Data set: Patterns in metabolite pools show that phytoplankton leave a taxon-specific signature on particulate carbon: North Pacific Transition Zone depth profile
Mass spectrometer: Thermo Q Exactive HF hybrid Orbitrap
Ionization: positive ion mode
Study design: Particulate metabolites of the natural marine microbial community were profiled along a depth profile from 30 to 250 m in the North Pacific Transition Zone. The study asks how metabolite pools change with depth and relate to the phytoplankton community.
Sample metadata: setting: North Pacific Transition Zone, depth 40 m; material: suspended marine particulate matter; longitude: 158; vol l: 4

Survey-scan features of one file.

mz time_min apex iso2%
801.648 8.90 4.8e4 -
502.798 8.90 4.1e4 -
198.088 8.92 1.1e5 -
120.066 8.92 8.6e4 -
409.841 8.93 6.1e4 -
146.092 8.93 4.3e4 -
512.787 8.93 4.2e4 -
228.134 8.95 3.4e5 -
601.748 8.95 1.8e5 -
308.892 8.95 1.6e5 -
510.790 8.95 1.5e5 -
154.584 8.95 1.4e5 -
199.121 8.95 7.6e4 -
169.061 8.95 5.9e4 -
704.695 8.95 4.4e4 -
599.751 8.95 4.3e4 -
179.111 8.95 4.2e4 -
702.697 8.95 4.1e4 -
799.649 8.95 4.0e4 -
506.794 8.97 3.3e5 -
172.037 8.97 2.6e5 -
609.740 8.97 2.0e5 -
425.025 8.97 1.8e5 -
314.886 8.97 1.6e5 -
504.796 8.97 1.6e5 -
226.119 8.97 1.2e5 -
84.045 8.97 1.1e5 -
423.027 8.97 7.0e4 -
157.082 8.97 6.3e4 -
407.843 8.97 5.7e4 -
106.066 8.97 4.0e4 -
213.938 8.97 3.9e4 -
508.792 8.98 3.3e5 -
196.037 8.98 9.4e4 -
719.879 8.98 5.1e4 -
224.095 8.98 5.1e4 -
213.160 8.98 4.3e4 -
164.093 8.98 4.1e4 -
140.011 9.00 1.9e5 -
195.121 9.00 8.6e4 -
111.088 9.00 6.3e4 -
136.022 9.00 4.4e4 -
84.058 9.01 7.0e4 -
174.043 9.01 6.4e4 -
158.089 9.01 5.2e4 -
196.064 9.01 4.5e4 -
180.159 9.01 4.2e4 -
242.223 9.01 4.2e4 -
125.082 9.03 3.7e5 -
192.113 9.03 5.1e4 -
288.290 9.03 4.2e4 -
159.113 9.04 6.1e4 -
150.092 9.04 4.2e4 -
87.092 9.07 3.7e5 -
92.037 9.07 2.8e5 -
136.062 9.07 1.5e5 -
138.103 9.07 1.3e5 -
81.045 9.07 1.2e5 -
358.270 9.07 9.8e4 -
186.160 9.07 9.3e4 -
176.128 9.07 8.5e4 -
241.960 9.07 8.1e4 -
150.066 9.07 7.5e4 -
141.102 9.07 7.5e4 -
98.061 9.07 7.0e4 -
145.097 9.07 6.7e4 -
159.076 9.07 6.5e4 -
178.098 9.07 6.4e4 -
230.150 9.07 6.0e4 -
232.137 9.07 5.7e4 -
175.087 9.07 5.6e4 -
229.155 9.07 5.0e4 -
313.143 9.07 5.0e4 -
159.121 9.07 4.9e4 -
243.134 9.07 4.7e4 -
164.118 9.07 4.2e4 -
256.166 9.07 4.1e4 -
85.051 9.07 4.0e4 -
137.071 9.09 2.9e5 -
168.077 9.09 8.4e4 -
140.058 9.09 6.3e4 -
68.050 9.09 5.0e4 -
481.115 9.10 2.1e5 -
117.068 9.10 1.7e5 -
270.120 9.10 1.7e5 -
155.581 9.10 1.5e5 -
154.938 9.10 7.4e4 -
120.095 9.10 5.9e4 -
192.139 9.10 5.0e4 -
177.114 9.10 4.8e4 -
116.394 9.10 4.7e4 -
115.749 9.10 4.4e4 -
121.102 9.12 3.4e5 -
227.528 9.12 7.4e4 -
270.074 9.12 7.3e4 -
163.075 9.12 6.3e4 -
196.108 9.12 5.8e4 -
71.069 9.13 1.8e5 -
286.086 9.13 6.6e4 -
488.159 9.13 5.3e4 -
